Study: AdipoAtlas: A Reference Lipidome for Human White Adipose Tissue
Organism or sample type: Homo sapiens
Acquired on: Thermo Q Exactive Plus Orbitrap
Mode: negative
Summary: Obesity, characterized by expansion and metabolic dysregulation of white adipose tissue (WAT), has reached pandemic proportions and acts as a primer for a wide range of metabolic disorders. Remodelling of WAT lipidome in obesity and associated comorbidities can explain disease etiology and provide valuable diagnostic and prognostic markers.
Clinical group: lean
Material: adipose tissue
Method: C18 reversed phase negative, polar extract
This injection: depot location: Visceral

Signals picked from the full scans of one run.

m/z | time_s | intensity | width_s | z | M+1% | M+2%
401.886 | 1700 | 7.5e4 | 72 | - | - | -
260.873 | 1701 | 4.0e4 | 43 | - | - | -
530.455 | 1701 | 4.4e4 | 36 | - | - | -
112.986 | 1704 | 1.1e6 | 4 | - | - | -
134.865 | 1704 | 9.3e5 | 5 | - | - | -
100.905 | 1706 | 5.1e5 | 45 | - | - | -
134.865 | 1706 | 1.0e6 | 3 | - | - | -
112.986 | 1708 | 1.1e6 | 4 | - | - | -
164.842 | 1710 | 1.3e5 | 2 | - | - | -
112.986 | 1713 | 1.2e6 | 6 | - | - | -
164.842 | 1713 | 1.2e5 | 2 | - | - | -
164.842 | 1716 | 1.0e5 | 3 | - | - | -
164.842 | 1718 | 9.0e4 | 5 | - | - | -
164.842 | 1723 | 8.7e4 | 6 | - | - | -
112.986 | 1724 | 1.2e6 | 3 | - | - | -
164.842 | 1728 | 5.6e4 | 5 | - | - | -
112.986 | 1728 | 1.3e6 | 6 | - | - | -
164.842 | 1736 | 4.8e4 | 3 | - | - | -
164.842 | 1742 | 4.5e4 | 6 | - | - | -
167.837 | 1744 | 9.6e4 | 168 | - | - | -
112.986 | 1745 | 1.3e6 | 2 | - | - | -
198.803 | 1747 | 1.0e5 | 26 | - | - | -
169.834 | 1748 | 8.1e4 | 151 | - | - | -
198.803 | 1775 | 7.6e4 | 4 | - | - | -
198.803 | 1779 | 7.5e4 | 6 | - | - | -
198.803 | 1782 | 5.2e4 | 4 | - | - | -
198.803 | 1787 | 5.6e4 | 3 | - | - | -
198.803 | 1788 | 5.9e4 | 9 | - | - | -
198.803 | 1800 | 5.3e4 | 7 | - | - | -
198.803 | 1803 | 4.4e4 | 3 | - | - | -
198.803 | 1806 | 5.5e4 | 3 | - | - | -
198.803 | 1809 | 4.3e4 | 8 | - | - | -
198.803 | 1811 | 5.0e4 | 7 | - | - | -
198.803 | 1824 | 4.1e4 | 8 | - | - | -
198.803 | 1898 | 4.2e4 | 6 | - | - | -
198.803 | 1924 | 4.0e4 | 11 | - | - | -
146.939 | 1963 | 3.1e5 | 261 | - | - | -
112.986 | 1990 | 1.3e6 | 3 | - | - | -
